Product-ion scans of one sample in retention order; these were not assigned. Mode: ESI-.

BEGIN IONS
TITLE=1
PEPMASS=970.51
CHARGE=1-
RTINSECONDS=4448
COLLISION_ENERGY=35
465.33 23
485.49 26
486.46 11
553.47 67
554.66 26
625.48 19
643.43 43
644.41 22
761.39 47
762.53 11
805.63 11
823.49 43
905.93 11
907.50 20
908.40 21
923.67 12
951.54 100
952.57 91
END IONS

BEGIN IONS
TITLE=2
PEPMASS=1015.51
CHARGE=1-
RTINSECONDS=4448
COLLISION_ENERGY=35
554.43 7
723.43 19
753.79 25
847.28 6
863.22 15
921.68 15
923.38 17
929.66 5
937.49 38
947.39 13
956.61 11
957.43 12
971.41 100
979.69 29
981.42 28
995.05 27
END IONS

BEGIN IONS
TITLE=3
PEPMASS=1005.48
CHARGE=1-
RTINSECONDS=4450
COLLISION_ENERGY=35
417.54 3
469.41 5
549.41 10
815.72 5
855.98 4
873.40 11
876.25 11
905.43 10
921.53 3
925.70 2
946.60 13
969.48 100
970.08 3
986.31 10
END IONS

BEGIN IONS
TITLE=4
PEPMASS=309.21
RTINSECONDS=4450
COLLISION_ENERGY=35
195.19 11
221.21 18
223.13 4
233.28 3
237.18 3
239.28 5
251.27 3
273.21 6
281.29 4
291.25 100
END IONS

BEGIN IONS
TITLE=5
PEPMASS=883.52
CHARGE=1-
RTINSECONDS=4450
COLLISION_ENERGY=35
255.29 6
293.39 3
296.97 2
328.20 3
329.27 100
391.34 9
465.25 34
553.37 12
571.34 14
627.38 50
645.31 5
703.57 3
720.85 2
721.63 14
822.68 2
838.79 3
865.39 3
END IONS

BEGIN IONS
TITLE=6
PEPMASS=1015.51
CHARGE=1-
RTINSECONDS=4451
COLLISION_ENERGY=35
457.06 52
464.76 71
468.52 13
680.73 39
725.13 57
737.40 19
839.64 94
847.54 30
861.56 40
937.90 69
943.39 29
957.47 100
971.84 26
987.70 60
END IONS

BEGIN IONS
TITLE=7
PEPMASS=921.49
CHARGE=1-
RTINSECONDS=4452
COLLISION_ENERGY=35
261.09 2
409.47 2
437.52 6
551.82 5
563.30 3
583.48 28
651.59 19
679.46 6
697.45 5
741.45 67
751.50 7
759.62 4
768.49 3
795.10 3
795.77 3
821.50 100
879.71 15
898.47 2
END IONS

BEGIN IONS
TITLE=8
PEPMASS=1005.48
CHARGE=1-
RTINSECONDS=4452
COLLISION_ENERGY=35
328.12 6
469.52 2
549.12 4
563.46 3
591.24 3
696.41 5
847.16 2
857.49 6
905.56 5
909.56 4
925.62 2
969.59 100
984.84 5
END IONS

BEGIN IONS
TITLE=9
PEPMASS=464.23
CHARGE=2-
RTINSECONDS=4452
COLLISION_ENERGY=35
241.06 67
255.25 84
297.13 20
336.28 19
375.26 98
376.25 14
391.30 46
553.37 51
554.47 19
575.37 19
673.31 47
687.55 44
688.52 29
736.42 90
737.41 35
753.45 100
754.44 47
777.60 17
END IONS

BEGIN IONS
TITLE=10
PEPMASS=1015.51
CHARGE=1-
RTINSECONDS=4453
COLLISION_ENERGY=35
686.59 29
919.36 86
929.06 68
937.87 68
942.54 61
956.56 39
970.96 45
971.66 51
972.74 100
981.82 94
999.91 44
END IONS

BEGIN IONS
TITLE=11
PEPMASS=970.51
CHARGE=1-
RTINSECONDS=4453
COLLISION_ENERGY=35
465.38 35
485.40 59
486.50 38
553.41 61
554.51 42
626.54 25
643.46 71
644.42 45
661.46 13
761.52 32
762.52 28
823.62 17
824.65 14
907.16 22
908.32 15
923.71 15
951.49 100
952.57 91
END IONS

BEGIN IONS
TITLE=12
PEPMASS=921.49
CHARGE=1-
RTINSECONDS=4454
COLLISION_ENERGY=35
437.53 4
457.49 4
525.30 2
561.46 3
563.54 6
583.45 21
651.61 15
653.70 3
679.55 5
697.71 3
733.54 5
741.55 39
751.39 2
759.39 5
795.15 3
821.49 100
879.73 5
898.37 4
END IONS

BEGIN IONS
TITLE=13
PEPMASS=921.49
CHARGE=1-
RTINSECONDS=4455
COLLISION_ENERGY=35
563.48 9
583.51 30
584.53 9
651.89 14
679.44 7
697.43 4
741.46 72
742.49 36
751.42 9
752.36 4
759.36 9
795.41 7
796.43 6
821.58 100
822.53 81
863.16 5
879.68 11
880.52 4
END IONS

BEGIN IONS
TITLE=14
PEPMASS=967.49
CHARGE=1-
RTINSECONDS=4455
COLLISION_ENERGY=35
413.11 40
627.29 44
647.45 31
669.81 42
717.60 25
797.46 29
809.07 100
816.49 29
822.43 47
875.50 37
887.44 34
907.73 37
909.14 78
917.61 37
922.77 34
931.51 23
939.51 37
949.37 39
END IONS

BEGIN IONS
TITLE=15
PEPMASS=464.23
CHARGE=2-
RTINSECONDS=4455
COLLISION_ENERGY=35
241.03 71
255.31 81
297.14 17
336.49 14
375.25 93
376.35 14
391.27 36
481.28 14
553.30 62
554.40 13
575.39 19
673.41 41
687.53 40
736.36 67
737.41 28
753.46 100
754.55 28
777.40 16
END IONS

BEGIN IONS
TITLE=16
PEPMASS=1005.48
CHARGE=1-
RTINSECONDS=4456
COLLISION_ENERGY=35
487.26 7
549.15 6
754.28 3
876.46 3
905.25 3
920.96 6
925.77 4
944.15 3
947.11 2
969.46 100
986.19 6
987.60 6
END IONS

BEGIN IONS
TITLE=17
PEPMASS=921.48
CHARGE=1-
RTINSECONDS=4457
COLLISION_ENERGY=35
279.18 2
457.74 3
551.32 7
563.58 14
583.57 8
651.53 12
679.43 9
697.42 2
733.46 4
741.59 43
751.38 3
759.37 5
795.46 8
821.56 100
861.43 4
862.23 5
877.58 4
879.44 18
END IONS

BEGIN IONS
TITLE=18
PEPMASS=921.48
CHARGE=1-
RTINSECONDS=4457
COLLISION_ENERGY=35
551.60 6
563.32 18
564.43 6
583.37 29
584.49 10
605.81 5
651.61 11
679.49 5
741.43 100
742.44 45
751.66 9
759.63 9
795.55 20
821.57 98
822.67 77
862.64 11
879.68 14
880.70 8
END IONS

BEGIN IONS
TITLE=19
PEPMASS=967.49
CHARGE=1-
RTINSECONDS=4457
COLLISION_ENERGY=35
279.43 20
439.22 14
479.23 15
499.64 25
535.24 14
583.16 43
595.94 14
599.69 72
687.75 18
696.26 50
703.61 89
828.88 67
847.68 13
878.62 45
883.63 20
908.37 37
925.48 56
945.68 100
END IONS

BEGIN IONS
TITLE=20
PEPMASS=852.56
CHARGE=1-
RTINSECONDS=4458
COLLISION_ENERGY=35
721.52 6
792.55 100
END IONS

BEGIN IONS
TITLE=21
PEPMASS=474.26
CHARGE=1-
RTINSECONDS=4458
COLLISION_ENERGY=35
277.25 100
END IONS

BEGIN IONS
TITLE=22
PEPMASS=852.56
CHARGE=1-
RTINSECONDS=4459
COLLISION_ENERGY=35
721.53 5
792.51 100
END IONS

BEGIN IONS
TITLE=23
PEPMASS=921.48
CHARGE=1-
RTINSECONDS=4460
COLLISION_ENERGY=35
437.18 9
553.62 9
563.57 8
583.62 16
584.71 11
651.49 27
652.74 9
653.56 12
679.30 9
741.46 88
742.56 60
795.48 17
796.72 9
821.56 100
822.55 91
863.61 10
879.65 15
880.39 17
END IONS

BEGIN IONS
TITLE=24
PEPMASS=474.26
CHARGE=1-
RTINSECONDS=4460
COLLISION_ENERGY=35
277.25 100
END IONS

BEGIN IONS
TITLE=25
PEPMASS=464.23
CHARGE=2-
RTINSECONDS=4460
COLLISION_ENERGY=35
241.08 62
255.37 83
256.41 15
336.25 20
375.27 89
391.34 46
428.14 18
553.36 58
554.43 20
575.37 31
673.38 51
687.60 38
688.60 25
736.53 64
737.42 26
753.42 100
754.38 31
777.59 22
END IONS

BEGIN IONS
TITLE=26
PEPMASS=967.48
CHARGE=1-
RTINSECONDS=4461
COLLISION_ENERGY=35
293.28 28
313.33 90
438.48 19
496.19 25
611.72 31
634.22 45
661.48 32
687.48 52
761.38 26
796.22 20
835.62 33
836.61 29
849.83 100
863.67 23
891.04 38
907.99 27
919.09 24
949.73 58
END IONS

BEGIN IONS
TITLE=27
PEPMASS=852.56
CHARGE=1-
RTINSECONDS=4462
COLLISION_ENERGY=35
721.64 4
792.57 100
END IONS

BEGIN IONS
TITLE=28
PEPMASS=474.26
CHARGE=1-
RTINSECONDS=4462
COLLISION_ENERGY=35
277.25 100
END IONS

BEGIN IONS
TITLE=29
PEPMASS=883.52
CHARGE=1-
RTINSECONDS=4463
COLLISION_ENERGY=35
255.34 5
293.18 2
297.29 3
329.29 100
330.40 15
391.35 6
465.34 42
466.40 7
553.34 18
554.41 2
571.47 17
572.34 3
627.36 35
628.40 10
645.42 2
721.50 11
722.48 6
825.53 7
END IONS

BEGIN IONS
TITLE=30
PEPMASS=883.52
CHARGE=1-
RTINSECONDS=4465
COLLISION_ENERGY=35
255.32 5
329.26 100
330.24 21
391.24 7
392.26 3
465.34 36
466.30 6
553.43 15
554.40 2
571.43 15
627.31 25
628.39 11
645.44 2
704.55 3
721.41 15
722.51 6
783.61 2
825.49 2
END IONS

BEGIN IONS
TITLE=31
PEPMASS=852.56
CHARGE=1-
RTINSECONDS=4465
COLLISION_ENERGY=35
721.49 3
722.37 3
792.59 100
793.64 55
END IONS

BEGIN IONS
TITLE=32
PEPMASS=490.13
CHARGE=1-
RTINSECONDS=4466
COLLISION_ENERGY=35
454.16 100
END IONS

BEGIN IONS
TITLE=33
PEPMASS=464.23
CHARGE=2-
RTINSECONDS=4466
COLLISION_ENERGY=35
223.09 15
241.11 48
255.25 57
256.32 19
297.03 11
336.44 12
375.21 100
391.25 34
428.14 11
553.35 43
575.47 13
673.36 39
687.74 22
736.52 63
737.55 19
753.43 65
754.44 25
777.48 15
END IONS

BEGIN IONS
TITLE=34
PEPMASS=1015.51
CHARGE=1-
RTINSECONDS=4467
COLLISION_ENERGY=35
565.66 22
573.52 10
821.05 36
853.68 100
880.98 23
886.79 11
919.61 10
935.49 34
953.03 11
953.78 19
979.63 6
997.28 23
END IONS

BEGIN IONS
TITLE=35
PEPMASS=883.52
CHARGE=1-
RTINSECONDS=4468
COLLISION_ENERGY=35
255.40 4
297.18 3
312.64 2
329.31 100
330.34 21
391.28 8
465.32 42
466.35 7
553.32 10
554.38 4
571.42 12
627.40 24
628.37 11
645.42 2
721.52 18
722.60 9
825.56 3
END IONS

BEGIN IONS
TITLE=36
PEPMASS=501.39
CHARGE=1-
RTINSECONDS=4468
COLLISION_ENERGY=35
396.35 7
441.47 100
END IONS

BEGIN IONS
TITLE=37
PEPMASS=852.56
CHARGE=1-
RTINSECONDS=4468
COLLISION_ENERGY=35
721.74 11
722.56 3
792.63 100
793.60 97
END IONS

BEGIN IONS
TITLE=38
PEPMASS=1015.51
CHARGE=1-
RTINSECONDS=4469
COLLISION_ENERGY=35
336.22 26
432.50 63
494.64 13
721.63 73
884.59 100
897.55 54
917.73 56
933.50 24
935.68 56
955.89 16
979.57 40
984.49 44
997.40 35
999.47 92
END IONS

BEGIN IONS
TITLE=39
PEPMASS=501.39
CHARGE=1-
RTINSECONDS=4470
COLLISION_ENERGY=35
396.34 7
441.42 100
END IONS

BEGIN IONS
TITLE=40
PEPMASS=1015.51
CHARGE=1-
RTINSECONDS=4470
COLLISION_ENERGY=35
788.03 16
794.22 19
871.49 22
875.15 100
912.31 24
942.43 21
958.88 22
980.24 34
END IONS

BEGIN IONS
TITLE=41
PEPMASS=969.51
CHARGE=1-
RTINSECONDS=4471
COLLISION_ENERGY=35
465.29 12
485.44 33
553.54 43
581.49 8
625.53 24
633.68 10
643.50 58
761.37 71
779.65 9
805.33 8
823.48 33
884.43 7
905.60 8
907.59 95
909.47 18
910.47 8
923.30 6
951.46 100
END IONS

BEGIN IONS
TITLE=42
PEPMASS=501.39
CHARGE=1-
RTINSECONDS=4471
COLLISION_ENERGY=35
396.36 8
397.42 8
441.46 83
442.39 100
466.20 2
END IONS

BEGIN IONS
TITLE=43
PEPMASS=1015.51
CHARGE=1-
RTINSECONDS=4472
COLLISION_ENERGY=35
553.96 8
656.47 11
669.69 13
684.98 10
833.16 5
858.12 32
899.83 9
934.39 100
955.77 11
969.21 17
984.10 70
996.06 4
END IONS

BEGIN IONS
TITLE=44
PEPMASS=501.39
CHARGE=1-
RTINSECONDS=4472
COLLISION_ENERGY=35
396.42 7
441.44 100
END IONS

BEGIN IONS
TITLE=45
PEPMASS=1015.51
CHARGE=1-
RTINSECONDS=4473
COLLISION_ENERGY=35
299.14 82
343.17 60
559.76 100
736.77 48
836.61 43
884.75 25
927.63 56
936.80 74
952.65 68
972.73 66
980.75 48
997.65 25
999.81 70
END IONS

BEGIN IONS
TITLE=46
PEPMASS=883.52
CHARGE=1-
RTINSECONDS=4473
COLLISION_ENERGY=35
255.37 6
297.11 3
329.35 100
391.37 6
465.30 29
553.30 13
571.52 14
627.35 28
645.18 3
721.52 5
824.55 2
END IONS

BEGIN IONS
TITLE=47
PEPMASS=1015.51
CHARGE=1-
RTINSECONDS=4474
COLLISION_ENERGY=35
441.61 26
756.59 30
777.60 18
785.29 24
854.57 87
883.43 27
935.74 28
942.72 51
955.71 34
957.56 14
972.64 22
980.13 26
986.72 100
998.46 33
END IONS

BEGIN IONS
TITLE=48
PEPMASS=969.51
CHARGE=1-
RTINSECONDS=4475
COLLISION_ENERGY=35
465.35 19
483.47 9
485.38 25
507.47 3
553.54 44
581.35 3
625.51 22
643.53 43
713.77 3
761.35 38
779.48 8
805.73 5
823.51 25
894.43 3
907.59 55
923.63 3
925.48 3
951.49 100
END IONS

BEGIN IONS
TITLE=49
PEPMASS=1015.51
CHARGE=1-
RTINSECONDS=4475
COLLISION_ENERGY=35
320.02 30
373.33 6
683.55 26
686.82 19
690.52 17
797.51 31
803.56 22
906.46 18
911.02 18
937.62 98
949.52 9
957.40 15
971.52 23
981.53 100
996.83 17
998.60 30
999.46 40
END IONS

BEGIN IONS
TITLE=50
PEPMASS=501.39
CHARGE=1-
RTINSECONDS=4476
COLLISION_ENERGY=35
396.41 8
397.47 2
441.47 100
442.43 33
END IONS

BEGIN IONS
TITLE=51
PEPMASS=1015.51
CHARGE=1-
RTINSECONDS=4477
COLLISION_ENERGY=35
417.30 68
773.35 100
860.49 52
END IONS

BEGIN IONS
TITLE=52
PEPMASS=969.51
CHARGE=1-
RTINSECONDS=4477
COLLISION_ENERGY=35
465.37 11
483.22 7
485.57 38
553.51 43
581.50 4
599.39 10
625.42 25
643.52 61
661.59 8
761.48 49
805.62 6
823.49 31
883.49 4
907.62 74
923.56 7
933.19 5
950.80 9
951.45 100
END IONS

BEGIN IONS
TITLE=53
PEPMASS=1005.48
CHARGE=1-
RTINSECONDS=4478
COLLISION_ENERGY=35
707.00 2
790.61 2
969.51 100
END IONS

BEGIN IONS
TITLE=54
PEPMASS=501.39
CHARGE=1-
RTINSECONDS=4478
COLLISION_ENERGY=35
396.41 7
397.41 4
441.45 100
442.43 49
END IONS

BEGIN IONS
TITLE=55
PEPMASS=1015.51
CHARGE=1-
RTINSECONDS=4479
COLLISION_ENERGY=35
600.50 22
633.64 27
685.97 63
690.54 50
700.88 17
737.62 20
819.19 15
837.46 70
871.43 70
937.82 100
END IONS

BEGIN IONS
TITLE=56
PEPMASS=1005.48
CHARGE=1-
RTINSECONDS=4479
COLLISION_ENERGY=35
925.54 2
969.50 100
END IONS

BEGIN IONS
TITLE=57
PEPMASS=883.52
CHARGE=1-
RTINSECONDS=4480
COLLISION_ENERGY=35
255.25 6
293.12 3
297.23 2
327.23 2
329.31 100
391.32 11
465.24 39
553.40 12
571.46 20
627.37 36
703.68 7
721.55 16
725.40 2
783.45 3
END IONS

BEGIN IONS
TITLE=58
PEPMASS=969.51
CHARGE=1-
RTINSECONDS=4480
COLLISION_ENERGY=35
465.46 24
485.50 30
486.41 15
553.47 60
554.56 19
625.46 20
643.48 56
644.50 30
761.46 51
762.35 31
779.48 15
823.54 29
824.57 10
907.50 67
908.60 34
923.63 11
951.48 100
952.53 70
END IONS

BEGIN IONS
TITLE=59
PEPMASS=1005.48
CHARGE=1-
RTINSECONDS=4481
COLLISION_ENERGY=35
544.90 4
725.57 2
764.64 5
826.79 3
865.48 6
876.85 3
926.66 3
963.52 4
968.42 2
969.41 21
970.57 100
985.81 3
END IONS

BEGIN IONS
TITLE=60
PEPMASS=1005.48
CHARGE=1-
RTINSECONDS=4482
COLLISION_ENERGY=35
893.29 3
969.47 100
END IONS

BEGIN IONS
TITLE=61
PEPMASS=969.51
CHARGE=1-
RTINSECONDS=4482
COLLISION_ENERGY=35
465.37 19
485.45 18
553.51 39
554.48 13
625.35 17
626.35 7
643.45 43
644.59 18
761.52 34
762.42 10
779.44 14
823.39 14
824.61 7
907.46 57
908.55 30
923.55 8
951.48 100
952.46 52
END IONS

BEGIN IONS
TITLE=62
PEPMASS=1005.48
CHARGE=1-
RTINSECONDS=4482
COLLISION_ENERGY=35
291.15 3
469.19 3
489.35 2
608.64 4
826.61 14
865.63 6
876.27 11
883.44 5
926.27 8
944.21 6
945.39 7
969.79 20
970.63 100
975.39 4
986.06 6
987.10 2
END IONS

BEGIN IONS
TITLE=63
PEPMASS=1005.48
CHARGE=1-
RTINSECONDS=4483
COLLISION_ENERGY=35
292.98 4
509.30 3
681.47 9
823.80 2
861.41 12
865.88 10
866.79 4
969.68 100
970.63 27
971.61 44
989.58 4
END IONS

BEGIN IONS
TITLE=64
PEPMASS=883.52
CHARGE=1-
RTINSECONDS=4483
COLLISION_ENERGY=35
255.28 8
297.15 3
328.58 4
329.38 100
391.32 6
465.32 35
553.36 16
571.46 17
627.38 28
721.39 11
822.82 3
END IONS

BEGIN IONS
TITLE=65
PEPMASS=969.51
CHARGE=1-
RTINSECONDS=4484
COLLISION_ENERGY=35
465.40 26
485.46 28
553.49 46
554.62 20
581.57 8
625.47 14
626.36 9
643.47 55
644.47 22
761.48 50
762.50 20
779.51 11
823.44 21
824.59 11
907.48 71
908.50 35
951.55 100
952.44 70
END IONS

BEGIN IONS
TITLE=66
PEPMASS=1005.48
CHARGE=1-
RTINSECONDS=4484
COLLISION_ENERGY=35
709.25 3
826.68 3
844.31 4
865.57 5
869.35 3
871.77 5
908.55 2
925.46 10
969.52 39
970.68 100
985.79 7
986.49 4
END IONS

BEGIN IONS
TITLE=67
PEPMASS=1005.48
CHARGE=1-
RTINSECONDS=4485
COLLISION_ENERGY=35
500.20 5
601.29 3
614.82 4
779.61 8
794.21 3
813.88 2
826.49 4
830.34 2
866.55 11
903.45 3
909.40 2
948.59 3
956.32 13
966.84 5
969.57 100
971.32 44
988.78 8
989.60 5
END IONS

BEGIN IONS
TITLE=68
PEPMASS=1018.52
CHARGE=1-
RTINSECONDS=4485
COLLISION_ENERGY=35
657.25 20
686.52 30
818.71 24
844.37 17
938.60 77
939.64 51
959.62 100
973.05 15
END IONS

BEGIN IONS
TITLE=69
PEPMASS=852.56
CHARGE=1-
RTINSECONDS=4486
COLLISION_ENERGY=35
721.56 5
792.55 100
END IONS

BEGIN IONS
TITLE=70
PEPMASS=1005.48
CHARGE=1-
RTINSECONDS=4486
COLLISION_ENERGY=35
439.42 3
553.59 4
681.60 3
765.16 6
818.38 3
887.77 4
927.85 6
939.57 4
942.56 3
953.50 8
962.01 4
963.75 3
969.44 100
970.57 25
971.48 73
972.10 2
977.67 6
987.09 16
END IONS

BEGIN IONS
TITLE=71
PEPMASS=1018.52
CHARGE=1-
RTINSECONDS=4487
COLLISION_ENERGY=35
464.31 91
532.12 27
573.27 34
590.46 100
600.66 71
636.40 27
652.21 53
680.58 53
790.55 38
840.52 76
938.62 35
948.71 56
974.17 53
982.39 16
END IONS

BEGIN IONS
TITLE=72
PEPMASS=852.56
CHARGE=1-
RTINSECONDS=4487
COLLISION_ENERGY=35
721.44 4
792.58 100
END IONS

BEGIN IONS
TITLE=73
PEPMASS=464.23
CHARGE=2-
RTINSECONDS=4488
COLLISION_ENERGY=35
240.97 62
255.36 67
293.25 15
336.29 16
375.35 87
376.27 18
391.24 53
428.20 20
553.37 48
575.51 20
673.32 36
674.29 16
687.55 40
688.63 17
736.40 78
737.45 22
753.41 100
754.38 33
END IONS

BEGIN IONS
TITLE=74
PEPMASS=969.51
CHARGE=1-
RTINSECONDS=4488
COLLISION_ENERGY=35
485.58 22
486.48 10
553.49 18
554.56 24
625.37 8
626.52 13
643.43 18
644.47 42
645.51 16
761.51 16
762.53 32
763.61 14
824.67 15
825.65 10
908.47 52
909.45 27
952.52 100
953.56 57
END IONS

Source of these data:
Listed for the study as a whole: food metagenome, blank sample
Instrument: LTQ-FT (Thermo Fisher Scientific)
This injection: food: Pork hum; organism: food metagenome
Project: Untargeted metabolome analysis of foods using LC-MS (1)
